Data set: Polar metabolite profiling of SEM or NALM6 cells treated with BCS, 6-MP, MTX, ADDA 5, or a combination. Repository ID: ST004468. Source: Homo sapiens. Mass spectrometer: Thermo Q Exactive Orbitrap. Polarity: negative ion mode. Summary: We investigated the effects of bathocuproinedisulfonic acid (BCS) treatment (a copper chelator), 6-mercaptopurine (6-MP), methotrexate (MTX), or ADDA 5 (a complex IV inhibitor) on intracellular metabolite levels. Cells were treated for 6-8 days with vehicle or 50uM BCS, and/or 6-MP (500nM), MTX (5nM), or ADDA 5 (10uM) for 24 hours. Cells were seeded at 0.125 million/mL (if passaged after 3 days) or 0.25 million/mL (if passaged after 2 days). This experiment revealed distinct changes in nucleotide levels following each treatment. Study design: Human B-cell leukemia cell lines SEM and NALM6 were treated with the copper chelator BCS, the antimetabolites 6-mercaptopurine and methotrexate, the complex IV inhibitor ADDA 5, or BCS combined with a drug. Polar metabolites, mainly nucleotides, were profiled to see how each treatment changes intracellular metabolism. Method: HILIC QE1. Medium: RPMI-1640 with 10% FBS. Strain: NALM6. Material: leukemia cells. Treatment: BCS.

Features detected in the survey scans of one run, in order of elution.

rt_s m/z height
507 207.015 4.5e5
507 130.999 4.5e5
509 309.019 4.3e6
509 129.039 2.5e6
509 261.073 1.9e6
509 103.004 1.5e6
509 174.041 1.1e6
509 294.084 1.0e6
509 168.012 7.5e5
509 125.025 6.4e5
509 214.985 5.4e5
509 135.057 5.0e5
509 275.014 4.6e5
509 181.062 4.5e5
509 261.062 4.4e5
509 181.992 4.3e5
509 291.009 4.0e5
509 300.049 4.0e5
511 155.993 1.9e6
511 109.041 1.2e6
511 245.972 1.0e6
511 138.986 1.0e6
511 137.041 9.2e5
511 427.055 8.6e5
511 137.036 8.5e5
511 83.025 8.1e5
511 139.023 7.6e5
511 236.037 6.1e5
511 306.077 5.6e5
511 121.041 5.2e5
511 111.020 5.1e5
511 86.025 5.0e5
511 193.008 4.4e5
512 251.024 1.9e6
512 132.030 1.5e6
512 118.051 1.3e6
512 244.059 8.1e5
512 383.047 6.2e5
512 337.042 5.5e5
515 283.265 5.7e5
519 391.033 6.1e6
519 257.982 5.5e6
519 307.065 5.3e6
519 155.993 4.0e6
519 409.044 3.5e6
519 558.065 2.2e6
519 569.013 2.1e6
519 381.982 2.0e6
519 182.059 1.9e6
519 327.048 1.4e6
519 291.084 1.3e6
519 170.999 1.2e6
519 335.063 1.2e6
519 274.057 1.2e6
519 137.041 1.1e6
519 678.073 1.1e6
519 335.017 9.7e5
519 354.073 9.6e5
519 408.048 9.4e5
519 152.996 9.2e5
519 525.038 9.1e5
519 251.024 8.9e5
519 247.094 8.9e5
519 150.044 8.1e5
519 214.049 8.0e5
519 365.003 7.7e5
519 259.057 7.7e5
519 589.026 7.5e5
519 168.043 7.4e5
519 273.073 6.7e5
519 686.123 6.7e5
519 567.983 6.2e5
519 200.986 5.5e5
519 429.062 5.4e5
519 229.987 5.2e5
519 197.057 5.1e5
519 341.046 5.1e5
519 473.081 5.1e5
519 226.084 5.0e5
519 325.998 5.0e5
519 261.062 4.9e5
519 489.076 4.8e5
519 225.052 4.7e5
519 272.089 4.6e5
519 337.998 4.4e5
519 303.466 4.4e5
519 369.021 4.4e5
519 647.082 4.3e5
519 244.059 4.3e5
519 603.092 4.2e5
519 317.028 4.1e5
519 697.053 4.0e5
522 171.013 9.7e5
522 196.062 7.8e5
522 153.991 5.7e5
522 322.981 4.8e5
522 154.981 4.7e5
522 142.051 4.5e5
523 257.982 6.7e6
523 505.051 4.8e6
